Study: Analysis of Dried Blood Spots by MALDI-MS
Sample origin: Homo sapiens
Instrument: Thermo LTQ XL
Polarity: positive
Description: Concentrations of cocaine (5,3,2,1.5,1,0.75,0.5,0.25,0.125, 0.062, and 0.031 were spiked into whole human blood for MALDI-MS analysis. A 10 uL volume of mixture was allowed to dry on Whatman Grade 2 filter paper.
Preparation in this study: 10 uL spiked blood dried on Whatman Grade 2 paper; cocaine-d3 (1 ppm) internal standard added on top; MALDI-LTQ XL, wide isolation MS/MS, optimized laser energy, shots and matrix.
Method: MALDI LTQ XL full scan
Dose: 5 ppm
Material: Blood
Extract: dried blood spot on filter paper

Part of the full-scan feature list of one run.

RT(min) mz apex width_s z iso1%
0.47 223.2 1.5e6 2 - -
0.47 177.2 2.6e5 2 - -
0.47 137.3 1.7e5 1 - -
0.48 225.2 6.1e5 1 - -
0.48 274.2 4.7e5 1 - -
0.48 466.9 2.9e5 2 1 28
0.48 226.5 2.5e5 2 - -
0.48 246.5 1.9e5 1 - -
0.48 187.1 1.5e5 2 - -
0.48 189.0 1.4e5 2 - -
0.48 264.1 1.3e5 1 - -
0.48 247.1 1.2e5 1 - -
0.48 216.0 1.2e5 1 - -
0.48 277.3 1.2e5 1 - -
0.48 227.3 1.2e5 1 - -
0.48 278.1 1.2e5 1 - -
0.48 218.1 1.2e5 1 - -
0.48 290.1 1.2e5 1 - -
0.48 331.6 1.2e5 2 - -
0.48 179.1 1.2e5 1 - -
0.48 186.2 1.2e5 1 - -
0.48 240.0 1.1e5 2 1 16
0.48 217.0 1.1e5 1 - -
0.48 190.2 1.1e5 1 - -
0.48 253.9 1.1e5 2 - -
0.48 266.1 1.1e5 1 - -
0.48 228.0 1.1e5 1 - -
0.48 190.0 1.1e5 2 - -
0.48 185.1 1.1e5 1 - -
0.48 387.3 1.1e5 1 - -
0.48 252.8 1.1e5 1 - -
0.48 349.3 1.0e5 1 - -
0.48 280.0 1.0e5 1 - -
0.48 218.9 1.0e5 2 - -
0.48 253.2 1.0e5 1 - -
0.48 385.3 1.0e5 1 - -
0.48 245.0 1.0e5 1 - -
0.48 241.1 1.0e5 2 - -
0.48 263.2 1.0e5 1 - -
0.48 302.0 9.9e4 1 - -
0.48 375.3 9.8e4 1 - -
0.48 291.1 9.7e4 1 - -
0.48 219.2 9.6e4 1 - -
0.48 304.1 9.5e4 2 - -
0.48 279.0 9.4e4 1 - -
0.48 282.0 9.3e4 1 - -
0.48 343.3 9.2e4 1 - -
0.48 252.0 9.1e4 1 - -
0.48 288.0 9.1e4 1 - -
0.48 221.0 9.0e4 2 - -
0.48 220.2 9.0e4 1 - -
0.48 306.2 8.9e4 2 - -
0.48 270.0 8.9e4 1 - -
0.48 352.4 8.8e4 1 - -
0.48 409.2 8.8e4 3 - -
0.48 267.2 8.7e4 1 - -
0.48 303.2 8.7e4 2 - -
0.48 262.2 8.7e4 1 - -
0.48 251.2 8.6e4 1 - -
0.48 255.1 8.5e4 2 - -
0.48 256.2 8.5e4 1 - -
0.48 214.0 8.5e4 1 - -
0.48 389.3 8.4e4 1 - -
0.48 374.3 8.4e4 1 - -
0.48 268.2 8.4e4 1 - -
0.48 298.2 8.4e4 2 - -
0.48 381.3 8.3e4 1 - -
0.48 229.2 8.2e4 1 - -
0.48 242.1 8.2e4 1 - -
0.48 345.3 8.2e4 1 - -
0.48 301.2 8.2e4 1 - -
0.48 239.2 8.2e4 1 - -
0.48 269.0 8.1e4 1 - -
0.48 281.1 8.0e4 1 - -
0.48 401.3 8.0e4 2 - -
0.48 296.2 7.9e4 2 - -
0.48 347.3 7.9e4 1 1 30
0.48 283.0 7.7e4 1 - -
0.48 230.4 7.6e4 2 - -
0.48 376.3 7.5e4 1 - -
0.48 364.3 7.5e4 1 - -
0.48 191.3 7.5e4 1 - -
0.48 229.9 7.5e4 2 - -
0.48 248.0 7.4e4 1 - -
0.48 379.3 7.4e4 1 1 21
0.48 386.3 7.4e4 3 - -
0.48 308.2 7.4e4 1 - -
0.48 242.4 7.3e4 1 - -
0.48 271.0 7.3e4 2 - -
0.48 300.3 7.2e4 2 - -
0.48 271.9 7.1e4 3 - -
0.48 362.2 7.1e4 1 1 26
0.48 174.1 7.1e4 1 - -
0.48 411.3 7.1e4 3 - -
0.48 403.3 7.1e4 1 - -
0.48 173.8 7.1e4 2 - -
0.48 330.4 7.1e4 2 - -
0.48 293.0 7.0e4 2 - -
0.48 173.4 7.0e4 2 - -
0.48 203.3 6.9e4 1 - -
0.48 413.2 6.9e4 1 - -
0.48 307.2 6.9e4 2 1 29
0.48 400.3 6.8e4 1 1 17
0.48 336.4 6.8e4 1 - -
0.48 204.0 6.7e4 3 - -
0.48 427.3 6.7e4 2 - -
0.48 310.2 6.7e4 1 - -
0.48 299.2 6.7e4 1 - -
0.48 213.0 6.7e4 2 - -
0.48 300.0 6.6e4 2 - -
0.48 398.2 6.5e4 1 1 25
0.48 283.9 6.5e4 2 - -
0.48 243.1 6.4e4 2 - -
0.48 405.2 6.4e4 2 - -
0.48 238.0 6.3e4 1 - -
0.48 204.2 6.3e4 1 - -
0.48 373.2 6.3e4 1 - -
0.48 378.3 6.2e4 1 - -
0.48 174.8 6.2e4 2 - -
0.48 250.0 6.2e4 1 - -
0.48 299.0 6.1e4 2 - -
0.48 257.1 6.1e4 2 - -
0.48 138.1 6.1e4 2 - -
0.48 391.3 6.1e4 1 - -
0.48 366.3 6.1e4 1 - -
0.48 249.1 6.0e4 1 - -
0.48 369.4 6.0e4 2 1 15
0.48 173.0 6.0e4 2 - -
0.48 295.1 5.9e4 1 - -
0.48 257.9 5.9e4 2 - -
0.48 297.1 5.9e4 2 - -
0.48 232.1 5.9e4 1 - -
0.48 313.2 3.3e6 1 1 10
0.48 224.2 1.1e6 1 - -
0.48 187.9 2.2e5 2 - -
0.48 466.7 2.0e5 2 1 40
0.48 178.0 1.9e5 1 - -
0.48 188.2 1.9e5 1 - -
0.48 246.1 1.9e5 2 - -
0.48 305.1 9.7e4 1 - -
0.48 276.0 6.4e4 2 - -
0.54 250.3 8.4e4 3 1 25
0.54 138.0 1.5e5 2 - -
0.54 482.8 6.7e4 2 - -
0.54 179.1 6.3e4 2 - -
0.55 313.3 3.3e6 2 1 24
0.55 223.3 1.8e6 2 1 13
0.55 273.3 9.5e5 2 1 15
0.55 466.8 4.2e5 2 1 20
0.55 177.3 3.0e5 2 - -
0.55 245.3 1.7e5 2 1 16
0.55 137.5 1.6e5 2 - -
0.55 304.4 1.2e5 2 - -
0.55 467.8 1.0e5 2 - -
0.55 482.1 7.0e4 2 - -
0.55 359.0 6.0e4 2 1 33
0.56 261.9 2.2e5 2 - -
0.56 358.1 7.8e4 2 - -
0.56 482.6 7.7e4 3 - -
0.56 187.9 7.7e4 2 - -
